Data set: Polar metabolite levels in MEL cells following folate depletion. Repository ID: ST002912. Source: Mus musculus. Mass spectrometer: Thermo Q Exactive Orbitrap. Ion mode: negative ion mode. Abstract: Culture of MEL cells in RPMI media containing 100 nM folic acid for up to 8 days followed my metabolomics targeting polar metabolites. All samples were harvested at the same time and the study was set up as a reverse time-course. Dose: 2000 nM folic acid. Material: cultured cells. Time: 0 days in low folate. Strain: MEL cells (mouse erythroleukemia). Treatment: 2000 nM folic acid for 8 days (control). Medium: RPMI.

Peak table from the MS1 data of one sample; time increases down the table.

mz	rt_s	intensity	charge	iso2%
312.464	666	2.9e5	-	-
770.478	666	2.9e5	2	-
158.926	666	2.3e5	-	-
476.991	666	2.3e5	-	-
203.068	666	2.3e5	-	-
792.449	666	2.2e5	2	-
583.918	666	2.1e5	-	-
567.940	666	1.9e5	-	-
293.487	666	1.9e5	-	-
538.950	666	1.9e5	-	-
325.185	666	1.8e5	-	-
152.928	666	1.7e5	-	-
272.481	666	1.4e5	-	-
603.967	666	1.4e5	-	-
282.463	666	1.3e5	-	-
532.450	666	1.2e5	-	-
408.497	666	1.2e5	-	-
570.966	666	1.1e5	-	-
565.935	666	1.0e5	-	-
126.500	666	9.2e4	-	-
796.036	666	8.9e4	-	-
281.965	666	8.6e4	-	-
497.056	666	8.3e4	-	-
271.966	666	8.1e4	-	-
525.465	666	7.2e4	-	-
115.077	666	6.5e4	-	-
282.449	666	6.1e4	-	-
703.996	666	5.5e4	-	-
286.479	666	4.9e4	-	-
75.995	666	4.2e4	-	-
506.360	667	3.4e4	-	-
524.964	668	5.1e5	-	-
74.994	668	2.6e5	-	-
311.470	668	1.9e5	-	-
276.981	668	1.6e5	-	-
252.993	668	1.0e5	-	-
291.454	668	1.0e5	-	-
447.992	668	8.8e4	-	-
115.040	668	8.2e4	-	-
339.201	668	8.1e4	-	-
